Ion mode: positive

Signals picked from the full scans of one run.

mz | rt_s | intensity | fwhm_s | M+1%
672.621 | 1015 | 6.3e1 | 9 | -
577.533 | 1015 | 5.3e1 | 7 | -
614.546 | 1015 | 5.3e1 | 10 | -
539.513 | 1015 | 3.9e1 | 10 | -
673.880 | 1015 | 2.2e1 | 7 | -
530.824 | 1015 | 1.9e1 | 11 | -
616.559 | 1016 | 7.5e1 | 8 | -
672.629 | 1016 | 6.3e1 | 8 | -
704.689 | 1016 | 4.9e1 | 14 | -
670.618 | 1016 | 4.6e1 | 4 | -
469.919 | 1016 | 3.2e1 | 6 | -
731.690 | 1016 | 1.9e1 | 4 | -
519.471 | 1016 | 1.8e1 | 5 | -
628.571 | 1016 | 6.2e1 | 5 | -
673.621 | 1016 | 5.1e1 | 10 | -
146.980 | 1016 | 3.6e1 | 8 | -
401.928 | 1016 | 2.5e1 | 9 | -
686.426 | 1016 | 2.0e1 | 4 | -
652.648 | 1017 | 6.5e1 | 3 | -
627.551 | 1017 | 5.8e1 | 2 | -
498.895 | 1017 | 5.5e1 | 8 | -
558.490 | 1017 | 4.4e1 | 4 | -
535.480 | 1017 | 4.3e1 | 5 | -
629.548 | 1017 | 4.0e1 | 5 | -
685.632 | 1017 | 2.8e1 | 7 | -
605.877 | 1017 | 2.5e1 | 4 | -
527.510 | 1017 | 2.4e1 | 5 | -
660.633 | 1017 | 7.3e1 | 10 | -
602.553 | 1017 | 7.1e1 | 6 | -
520.477 | 1017 | 5.1e1 | 18 | -
659.613 | 1017 | 4.3e1 | 5 | -
530.457 | 1017 | 2.1e1 | 4 | -
385.289 | 1017 | 1.7e1 | 5 | -
362.924 | 1018 | 6.9e1 | 25 | -
706.687 | 1018 | 4.1e1 | 6 | -
714.670 | 1018 | 3.3e1 | 3 | -
556.466 | 1018 | 2.3e1 | 4 | -
741.851 | 1018 | 2.0e1 | 5 | -
644.599 | 1018 | 8.0e1 | 21 | -
683.599 | 1018 | 3.0e1 | 8 | -
543.444 | 1018 | 1.6e1 | 5 | -
587.516 | 1019 | 3.6e1 | 5 | -
541.535 | 1019 | 2.1e1 | 2 | -
504.429 | 1019 | 2.1e1 | 3 | -
452.415 | 1019 | 1.6e1 | 7 | -
362.914 | 1019 | 4.8e1 | 3 | -
545.474 | 1019 | 2.6e1 | 5 | -
527.525 | 1019 | 2.4e1 | 4 | -
397.313 | 1019 | 2.2e1 | 6 | -
357.262 | 1019 | 2.1e1 | 8 | -
447.891 | 1019 | 1.9e1 | 8 | -
611.502 | 1019 | 1.9e1 | 3 | -
516.431 | 1019 | 1.7e1 | 5 | -
554.559 | 1020 | 7.3e1 | 4 | -
170.095 | 1020 | 1.6e1 | 10 | -
707.164 | 1020 | 2.7e1 | 4 | -
515.880 | 1020 | 1.5e1 | 9 | -
698.643 | 1021 | 5.1e1 | 11 | -
322.316 | 1021 | 5.0e1 | 3 | -
303.300 | 1021 | 2.6e1 | 4 | -
266.167 | 1021 | 8.1e1 | 2 | -
360.318 | 1021 | 7.7e1 | 4 | -
406.323 | 1021 | 7.1e1 | 13 | -
508.465 | 1021 | 4.3e1 | 6 | -
539.523 | 1021 | 4.1e1 | 6 | -
566.882 | 1021 | 3.9e1 | 4 | -
407.317 | 1021 | 2.8e1 | 5 | -
715.668 | 1021 | 2.6e1 | 4 | -
511.481 | 1021 | 2.3e1 | 5 | -
193.154 | 1021 | 2.0e1 | 3 | -
406.319 | 1022 | 8.4e1 | 5 | -
157.079 | 1022 | 6.3e1 | 6 | -
540.533 | 1022 | 6.1e1 | 8 | -
629.569 | 1022 | 4.2e1 | 4 | -
699.637 | 1022 | 3.3e1 | 9 | -
559.491 | 1022 | 2.8e1 | 5 | -
740.674 | 1022 | 2.5e1 | 7 | -
470.462 | 1022 | 2.0e1 | 9 | -
186.149 | 1022 | 1.7e1 | 3 | -
663.639 | 1022 | 5.6e1 | 4 | -
704.679 | 1022 | 5.0e1 | 9 | -
394.306 | 1022 | 2.8e1 | 3 | -
466.432 | 1022 | 2.0e1 | 3 | -
510.490 | 1023 | 5.9e1 | 7 | -
700.665 | 1023 | 4.4e1 | 6 | -
730.711 | 1023 | 4.0e1 | 8 | -
714.670 | 1023 | 3.8e1 | 3 | -
713.647 | 1023 | 2.8e1 | 4 | -
742.699 | 1023 | 2.8e1 | 4 | -
447.901 | 1023 | 2.5e1 | 3 | -
667.566 | 1023 | 2.4e1 | 7 | -
115.084 | 1023 | 6.7e1 | 71 | -
702.673 | 1023 | 5.7e1 | 8 | -
668.613 | 1023 | 5.6e1 | 4 | -
732.712 | 1023 | 4.9e1 | 6 | -
657.593 | 1023 | 4.5e1 | 8 | -
626.555 | 1023 | 4.3e1 | 3 | -
143.067 | 1023 | 3.0e1 | 17 | -
746.723 | 1023 | 2.9e1 | 8 | -
355.271 | 1023 | 2.4e1 | 6 | -
313.233 | 1023 | 2.0e1 | 6 | -
560.503 | 1024 | 7.6e1 | 19 | -
574.520 | 1024 | 7.5e1 | 16 | -
565.542 | 1024 | 6.4e1 | 3 | -
692.691 | 1024 | 6.2e1 | 6 | -
506.459 | 1024 | 3.7e1 | 7 | -
525.514 | 1024 | 3.3e1 | 4 | -
838.805 | 1024 | 2.9e1 | 6 | -
326.874 | 1024 | 2.5e1 | 6 | -
755.670 | 1024 | 2.0e1 | 3 | -
548.507 | 1024 | 8.0e1 | 24 | -
631.576 | 1024 | 7.1e1 | 21 | -
534.495 | 1024 | 6.1e1 | 4 | -
597.596 | 1024 | 5.9e1 | 6 | -
601.534 | 1024 | 5.6e1 | 11 | -
643.587 | 1024 | 5.3e1 | 5 | -
655.575 | 1024 | 5.1e1 | 5 | -
523.490 | 1024 | 4.1e1 | 6 | -
705.701 | 1024 | 3.5e1 | 3 | -
533.463 | 1024 | 3.3e1 | 7 | -
570.474 | 1024 | 3.1e1 | 4 | -
492.445 | 1024 | 2.7e1 | 6 | -
756.713 | 1024 | 2.4e1 | 6 | -
605.885 | 1024 | 2.3e1 | 5 | -
526.519 | 1025 | 6.8e1 | 24 | 55
553.539 | 1025 | 5.5e1 | 16 | -
569.568 | 1025 | 4.7e1 | 11 | -
498.491 | 1025 | 4.1e1 | 3 | -
712.645 | 1025 | 3.7e1 | 4 | -
505.441 | 1025 | 2.8e1 | 5 | -
530.826 | 1025 | 2.3e1 | 4 | -
581.570 | 1025 | 7.8e1 | 16 | -
579.556 | 1025 | 7.6e1 | 23 | -
496.471 | 1025 | 5.1e1 | 7 | -
556.555 | 1025 | 4.9e1 | 4 | -
542.562 | 1025 | 4.8e1 | 3 | -
671.613 | 1025 | 4.8e1 | 5 | -
741.860 | 1025 | 2.6e1 | 5 | -
768.707 | 1025 | 2.5e1 | 7 | -
766.716 | 1025 | 2.5e1 | 3 | -
265.961 | 1026 | 8.2e1 | 7 | -
522.489 | 1026 | 7.0e1 | 21 | -
651.630 | 1026 | 6.3e1 | 4 | -
510.496 | 1026 | 6.3e1 | 7 | 53
584.592 | 1026 | 5.0e1 | 5 | -
679.680 | 1026 | 4.4e1 | 4 | -
613.528 | 1026 | 3.6e1 | 4 | -
537.916 | 1026 | 2.1e1 | 5 | -
619.576 | 1026 | 8.1e1 | 39 | -
690.664 | 1026 | 7.8e1 | 8 | -
656.596 | 1026 | 6.9e1 | 9 | -
572.502 | 1026 | 6.2e1 | 20 | -
734.755 | 1026 | 5.0e1 | 4 | -
687.633 | 1026 | 4.4e1 | 6 | -
683.615 | 1026 | 3.6e1 | 5 | -
694.457 | 1026 | 1.6e1 | 6 | -
723.636 | 1026 | 1.5e1 | 6 | -
651.643 | 1027 | 7.6e1 | 10 | -
589.532 | 1027 | 6.8e1 | 21 | -
615.543 | 1027 | 6.6e1 | 24 | -
647.611 | 1027 | 6.2e1 | 21 | -
549.500 | 1027 | 5.6e1 | 4 | -
520.468 | 1027 | 5.2e1 | 5 | -
558.492 | 1027 | 4.5e1 | 6 | -
726.666 | 1027 | 2.9e1 | 5 | -
727.676 | 1027 | 2.6e1 | 3 | -
186.146 | 1027 | 2.3e1 | 11 | -
522.497 | 1027 | 7.2e1 | 13 | -
586.519 | 1027 | 5.0e1 | 13 | -
530.463 | 1027 | 3.2e1 | 3 | -
725.646 | 1027 | 2.9e1 | 4 | -
478.427 | 1027 | 2.3e1 | 4 | -
536.510 | 1028 | 8.1e1 | 9 | -
537.507 | 1028 | 4.8e1 | 4 | -
732.728 | 1028 | 4.7e1 | 5 | -
714.659 | 1028 | 4.7e1 | 3 | -
728.684 | 1028 | 4.7e1 | 6 | -
730.704 | 1028 | 3.7e1 | 5 | -
486.483 | 1028 | 2.2e1 | 9 | -
369.283 | 1028 | 1.5e1 | 4 | -
628.565 | 1028 | 7.8e1 | 23 | -
680.675 | 1028 | 6.9e1 | 6 | -
566.879 | 1028 | 6.8e1 | 10 | -
718.693 | 1028 | 6.1e1 | 4 | -
657.596 | 1028 | 5.5e1 | 18 | -
698.633 | 1028 | 4.5e1 | 4 | -
720.721 | 1028 | 3.9e1 | 4 | -
368.382 | 1028 | 3.6e1 | 4 | -
545.479 | 1028 | 3.2e1 | 5 | -
517.436 | 1028 | 2.7e1 | 4 | -
583.473 | 1028 | 2.6e1 | 5 | -
613.635 | 1028 | 2.6e1 | 5 | -
906.824 | 1028 | 2.5e1 | 4 | -
478.435 | 1028 | 2.4e1 | 9 | -
327.244 | 1028 | 1.5e1 | 5 | -
170.089 | 1028 | 1.4e1 | 4 | -
633.600 | 1029 | 7.8e1 | 5 | -
666.665 | 1029 | 7.6e1 | 6 | -
563.521 | 1029 | 6.1e1 | 7 | -
587.522 | 1029 | 4.8e1 | 4 | -
870.763 | 1029 | 2.9e1 | 13 | -
537.896 | 1029 | 2.6e1 | 6 | -
945.797 | 1029 | 2.1e1 | 4 | -
490.420 | 1029 | 2.0e1 | 6 | -
750.780 | 1029 | 1.6e1 | 3 | -
652.644 | 1029 | 8.2e1 | 8 | -
617.559 | 1029 | 7.3e1 | 8 | -
534.487 | 1029 | 7.0e1 | 16 | -
706.686 | 1029 | 6.3e1 | 4 | -
561.499 | 1029 | 6.3e1 | 7 | -
494.463 | 1029 | 4.6e1 | 10 | -
518.462 | 1029 | 3.8e1 | 5 | -
838.835 | 1029 | 3.4e1 | 3 | -
619.428 | 1029 | 3.4e1 | 11 | -
717.696 | 1029 | 3.0e1 | 5 | -
686.638 | 1030 | 7.2e1 | 18 | -
702.853 | 1030 | 6.6e1 | 12 | -
691.661 | 1030 | 5.8e1 | 3 | -
508.476 | 1030 | 5.7e1 | 15 | -
700.650 | 1030 | 5.5e1 | 10 | -
665.652 | 1030 | 5.3e1 | 5 | -
498.491 | 1030 | 4.9e1 | 7 | -
544.466 | 1030 | 4.2e1 | 9 | -
701.668 | 1030 | 3.8e1 | 3 | -
685.625 | 1030 | 3.7e1 | 5 | -
514.523 | 1030 | 3.3e1 | 5 | -
739.647 | 1030 | 1.9e1 | 3 | -
357.249 | 1030 | 1.8e1 | 4 | -
645.592 | 1030 | 6.8e1 | 17 | -
551.522 | 1030 | 5.7e1 | 8 | -
694.699 | 1030 | 5.2e1 | 4 | -
639.637 | 1030 | 4.8e1 | 6 | -
673.862 | 1030 | 2.3e1 | 5 | -
407.318 | 1030 | 2.1e1 | 6 | -
623.613 | 1031 | 7.9e1 | 16 | -
649.630 | 1031 | 7.4e1 | 14 | -
597.587 | 1031 | 6.1e1 | 7 | -
671.596 | 1031 | 5.0e1 | 5 | -
691.684 | 1031 | 4.6e1 | 4 | -
605.892 | 1031 | 2.8e1 | 8 | -
741.854 | 1031 | 2.5e1 | 4 | -
768.700 | 1031 | 2.5e1 | 3 | -
743.708 | 1031 | 2.1e1 | 6 | -
593.561 | 1031 | 8.2e1 | 4 | -
498.499 | 1031 | 4.7e1 | 6 | -
469.918 | 1031 | 3.8e1 | 12 | -
490.434 | 1031 | 2.0e1 | 5 | -
704.685 | 1032 | 6.9e1 | 7 | -
673.611 | 1032 | 6.6e1 | 7 | -
601.525 | 1032 | 5.9e1 | 9 | -
629.559 | 1032 | 5.8e1 | 17 | -
525.504 | 1032 | 4.9e1 | 14 | -
719.693 | 1032 | 3.3e1 | 4 | -
717.705 | 1032 | 2.4e1 | 3 | -
414.267 | 1032 | 2.2e1 | 4 | -
481.440 | 1032 | 2.0e1 | 5 | -
652.665 | 1033 | 7.6e1 | 5 | -
144.981 | 1033 | 7.2e1 | 25 | -
512.504 | 1033 | 5.8e1 | 17 | -
556.551 | 1033 | 5.2e1 | 6 | -
708.716 | 1033 | 4.2e1 | 4 | -
521.481 | 1033 | 2.9e1 | 3 | -
1042.799 | 1033 | 1.4e1 | 5 | -
607.584 | 1033 | 7.9e1 | 4 | -
668.624 | 1033 | 7.3e1 | 4 | -
675.633 | 1033 | 6.7e1 | 11 | -
587.515 | 1033 | 5.4e1 | 17 | -
496.468 | 1033 | 5.0e1 | 6 | 47
355.276 | 1033 | 2.6e1 | 5 | -
640.581 | 1034 | 6.4e1 | 5 | -
631.585 | 1034 | 6.4e1 | 6 | -
549.498 | 1034 | 5.3e1 | 5 | -
399.313 | 1034 | 5.3e1 | 4 | -
542.546 | 1034 | 5.2e1 | 5 | -
338.339 | 1034 | 4.7e1 | 4 | -
523.481 | 1034 | 4.0e1 | 7 | -
695.729 | 1034 | 1.9e1 | 4 | -
182.187 | 1034 | 1.6e1 | 4 | -
663.654 | 1034 | 5.9e1 | 8 | -
712.662 | 1034 | 4.6e1 | 9 | -
519.459 | 1034 | 3.3e1 | 10 | -
661.627 | 1035 | 7.2e1 | 9 | -
659.615 | 1035 | 6.8e1 | 6 | -
1083.747 | 1035 | 4.9e1 | 3 | 77
760.736 | 1035 | 2.8e1 | 5 | -
569.465 | 1035 | 2.3e1 | 4 | -
243.937 | 1035 | 2.0e1 | 8 | -
413.267 | 1035 | 6.6e1 | 14 | -
575.519 | 1035 | 5.6e1 | 7 | -
689.637 | 1035 | 5.4e1 | 7 | -
569.580 | 1035 | 4.6e1 | 6 | -
838.813 | 1035 | 4.4e1 | 7 | -
545.470 | 1035 | 4.2e1 | 4 | -
535.500 | 1035 | 4.1e1 | 4 | -
523.490 | 1035 | 3.9e1 | 7 | -
571.589 | 1035 | 3.4e1 | 3 | -
672.624 | 1036 | 7.5e1 | 16 | -
577.535 | 1036 | 6.6e1 | 9 | -
611.618 | 1036 | 5.6e1 | 6 | -
802.779 | 1036 | 4.3e1 | 5 | -
1013.812 | 1036 | 1.5e1 | 7 | -
540.540 | 1036 | 8.3e1 | 4 | -
701.395 | 1036 | 7.8e1 | 4 | 47
747.516 | 1036 | 7.4e1 | 5 | -
736.529 | 1036 | 7.1e1 | 7 | 67
1347.844 | 1036 | 6.2e1 | 3 | -
665.669 | 1036 | 5.1e1 | 4 | -
598.600 | 1036 | 4.5e1 | 4 | -
731.478 | 1036 | 4.2e1 | 3 | -
575.397 | 1036 | 3.5e1 | 6 | -
619.572 | 1037 | 7.5e1 | 4 | -
753.420 | 1037 | 7.3e1 | 7 | -
551.525 | 1037 | 5.6e1 | 8 | -
691.674 | 1037 | 4.5e1 | 5 | -
730.698 | 1037 | 4.2e1 | 2 | -
1349.850 | 1037 | 2.7e1 | 4 | -
574.518 | 1037 | 7.7e1 | 7 | -
512.503 | 1037 | 6.0e1 | 6 | -
617.552 | 1037 | 5.9e1 | 3 | -
688.440 | 1037 | 4.3e1 | 7 | -
719.811 | 1037 | 3.7e1 | 4 | -
544.483 | 1037 | 3.6e1 | 6 | -
729.687 | 1037 | 2.6e1 | 5 | -
666.649 | 1038 | 7.2e1 | 4 | -
597.603 | 1038 | 6.7e1 | 5 | -
777.527 | 1038 | 4.9e1 | 3 | -
714.658 | 1038 | 4.4e1 | 8 | -
547.479 | 1038 | 4.3e1 | 7 | -
721.497 | 1038 | 3.6e1 | 3 | -
518.454 | 1038 | 3.2e1 | 13 | -
764.755 | 1038 | 1.6e1 | 4 | -
565.538 | 1038 | 6.4e1 | 8 | -
531.371 | 1038 | 3.8e1 | 5 | -
514.514 | 1038 | 2.8e1 | 7 | -
740.708 | 1038 | 2.4e1 | 5 | -
609.593 | 1039 | 8.3e1 | 11 | -
399.318 | 1039 | 5.2e1 | 7 | -
627.542 | 1039 | 4.5e1 | 4 | -
542.549 | 1039 | 4.3e1 | 8 | -
129.986 | 1039 | 3.6e1 | 37 | -
736.741 | 1039 | 2.7e1 | 4 | -
243.941 | 1039 | 2.5e1 | 5 | -
1006.747 | 1039 | 1.9e1 | 3 | -
652.658 | 1039 | 8.3e1 | 5 | -
265.958 | 1039 | 7.7e1 | 9 | -
614.543 | 1039 | 7.4e1 | 11 | -
157.080 | 1039 | 5.8e1 | 27 | -
643.575 | 1039 | 5.2e1 | 4 | -
496.475 | 1039 | 5.0e1 | 7 | -
338.331 | 1039 | 3.9e1 | 5 | -
838.826 | 1039 | 3.7e1 | 3 | -
401.938 | 1039 | 2.5e1 | 5 | -
526.529 | 1040 | 6.5e1 | 3 | -
586.527 | 1040 | 6.4e1 | 4 | -
673.614 | 1040 | 5.0e1 | 8 | -
720.722 | 1040 | 4.5e1 | 4 | -
498.498 | 1040 | 4.2e1 | 4 | -
575.402 | 1040 | 3.7e1 | 6 | -
507.457 | 1040 | 3.5e1 | 3 | -
681.474 | 1040 | 2.8e1 | 5 | -
447.895 | 1040 | 2.4e1 | 4 | -
658.613 | 1040 | 7.9e1 | 9 | -
422.331 | 1040 | 7.4e1 | 9 | -
633.599 | 1040 | 7.3e1 | 4 | -
640.600 | 1040 | 6.5e1 | 5 | -
728.688 | 1040 | 5.5e1 | 14 | -
559.487 | 1040 | 4.8e1 | 7 | -
482.452 | 1040 | 4.1e1 | 8 | -
742.714 | 1040 | 3.0e1 | 7 | -
673.863 | 1040 | 2.5e1 | 7 | -
749.551 | 1040 | 2.5e1 | 3 | -
457.320 | 1040 | 2.1e1 | 4 | -
414.269 | 1040 | 1.5e1 | 5 | -
702.669 | 1041 | 7.4e1 | 8 | -
634.867 | 1041 | 6.2e1 | 32 | -
694.699 | 1041 | 4.6e1 | 5 | -
338.338 | 1041 | 3.7e1 | 8 | -
678.662 | 1041 | 7.8e1 | 3 | -
623.618 | 1041 | 7.6e1 | 13 | -
605.560 | 1041 | 7.4e1 | 6 | -
567.554 | 1041 | 7.3e1 | 18 | -
546.488 | 1041 | 6.3e1 | 36 | -
730.685 | 1041 | 5.6e1 | 4 | -
535.489 | 1041 | 5.0e1 | 26 | -
406.318 | 1041 | 3.9e1 | 9 | -
525.503 | 1041 | 3.8e1 | 8 | -
466.416 | 1041 | 1.9e1 | 6 | -
649.630 | 1042 | 7.6e1 | 6 | -
704.677 | 1042 | 6.8e1 | 6 | -
659.601 | 1042 | 5.8e1 | 10 | -
639.642 | 1042 | 5.0e1 | 4 | -
527.527 | 1042 | 3.5e1 | 8 | -
393.293 | 1042 | 3.1e1 | 5 | -
186.145 | 1042 | 2.2e1 | 6 | -
672.622 | 1042 | 7.5e1 | 7 | -
631.577 | 1042 | 7.4e1 | 7 | -
809.836 | 1042 | 2.6e1 | 8 | -
146.981 | 1043 | 3.3e1 | 7 | -
480.439 | 1043 | 3.3e1 | 4 | -
500.502 | 1043 | 2.8e1 | 5 | -
